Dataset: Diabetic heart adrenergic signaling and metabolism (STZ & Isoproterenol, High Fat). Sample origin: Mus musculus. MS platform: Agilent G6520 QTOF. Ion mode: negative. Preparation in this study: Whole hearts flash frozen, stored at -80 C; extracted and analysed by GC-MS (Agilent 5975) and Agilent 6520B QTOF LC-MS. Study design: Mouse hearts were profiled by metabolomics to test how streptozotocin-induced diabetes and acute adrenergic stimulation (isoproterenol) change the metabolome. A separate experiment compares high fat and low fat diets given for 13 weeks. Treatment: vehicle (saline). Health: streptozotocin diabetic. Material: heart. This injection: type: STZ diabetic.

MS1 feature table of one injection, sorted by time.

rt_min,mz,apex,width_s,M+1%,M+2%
9.93,269.954,9.9e2,5,-,-
9.93,118.963,9.5e2,31,-,-
9.98,176.034,3.9e3,24,-,-
9.98,198.882,3.4e3,34,-,-
9.98,820.447,1.4e3,10,-,-
9.98,443.116,1.1e3,5,-,-
9.98,282.239,1.0e3,88,-,-
9.98,301.045,9.0e2,27,-,-
9.99,258.836,3.0e3,26,-,-
9.99,207.056,2.7e3,15,-,-
9.99,200.879,2.2e3,28,-,-
9.99,280.223,2.0e3,107,-,-
9.99,362.803,9.7e2,14,-,-
10.01,188.994,2.2e3,11,-,-
10.01,446.863,1.0e3,7,-,-
10.01,233.992,9.5e2,23,-,-
10.01,260.834,8.2e2,13,-,-
10.03,890.514,9.1e2,33,-,-
10.04,256.838,3.1e3,23,-,-
10.04,114.013,1.9e3,20,-,-
10.04,316.791,1.1e3,21,-,-
10.04,180.995,1.1e3,8,-,-
10.04,314.796,1.1e3,20,-,-
10.04,806.479,9.7e2,16,72,-
10.04,465.215,8.7e2,4,-,-
10.06,911.525,3.6e3,35,-,-
10.06,223.027,1.2e3,6,-,-
10.06,832.509,9.8e2,8,-,-
10.08,227.093,1.7e3,9,-,-
10.08,819.543,1.3e3,59,-,-
10.08,260.832,1.2e3,29,-,-
10.09,250.822,2.1e3,23,-,-
10.09,628.520,1.3e3,63,46,-
10.09,249.028,8.4e2,9,-,-
10.11,443.237,3.0e3,15,30,43
10.11,227.090,1.7e3,7,-,-
10.11,886.527,9.4e2,10,-,-
10.13,113.028,2.5e3,25,-,-
10.13,421.209,2.2e3,45,-,-
10.13,248.825,1.3e3,19,-,-
10.13,299.868,1.0e3,7,-,-
10.13,241.911,8.5e2,13,-,-
10.14,152.928,1.3e3,33,-,-
10.16,212.009,4.2e3,29,-,-
10.16,110.065,1.4e3,31,-,-
10.16,415.783,8.3e2,12,-,-
10.18,359.819,9.7e2,17,-,-
10.19,252.819,8.8e2,22,-,-
10.21,326.747,1.2e3,6,-,-
10.21,115.032,9.5e2,21,-,-
10.21,252.821,8.7e2,18,-,-
10.23,181.999,3.8e3,19,-,-
10.23,355.827,1.3e3,27,-,-
10.23,174.076,1.2e3,29,-,-
10.23,137.027,1.1e3,21,-,-
10.23,765.518,9.5e2,4,51,-
10.24,357.824,1.6e3,32,-,-
10.24,761.506,1.5e3,31,-,-
10.24,245.136,1.0e3,6,-,-
10.24,444.235,8.2e2,8,-,-
10.26,249.024,1.0e3,17,-,-
10.26,415.778,8.6e2,15,-,-
10.28,360.112,1.1e3,9,-,-
10.28,248.959,1.1e3,66,-,-
10.28,967.476,1.1e3,37,-,-
10.28,212.826,1.1e3,12,-,-
10.28,256.225,9.4e2,9,-,-
10.28,878.396,8.3e2,29,-,-
10.29,703.472,1.4e3,17,39,-
10.29,154.936,1.3e3,53,-,-
10.29,912.524,1.3e3,33,-,-
10.29,132.911,1.2e3,33,-,-
10.29,367.226,1.2e3,19,-,-
10.29,726.518,9.2e2,54,-,-
10.29,271.994,8.4e2,10,-,-
10.31,443.113,2.0e3,29,36,-
10.31,872.531,1.7e3,40,-,-
10.31,154.871,1.6e3,27,-,-
10.31,130.078,1.6e3,13,-,-
10.31,985.449,9.4e2,25,-,-
10.32,986.444,2.0e3,22,51,48
10.32,790.503,1.8e3,123,-,-
10.32,137.028,8.8e2,11,-,-
10.34,150.877,3.9e3,27,-,-
10.34,820.440,2.3e3,26,-,-
10.34,209.012,2.1e3,11,-,-
10.34,500.615,1.4e3,16,-,-
10.34,846.462,1.3e3,37,-,-
10.34,343.201,1.0e3,8,-,-
10.34,564.562,9.0e2,14,-,-
10.36,926.489,4.0e3,25,56,74
10.36,247.030,2.7e3,17,-,-
10.36,984.446,1.8e3,23,-,-
10.36,312.894,1.5e3,15,-,-
10.36,135.021,1.4e3,13,-,-
10.36,251.092,1.2e3,19,-,-
10.36,162.828,1.2e3,22,-,-
10.36,446.653,1.1e3,20,-,-
10.36,210.920,1.0e3,12,-,-
10.36,968.484,8.9e2,36,-,-
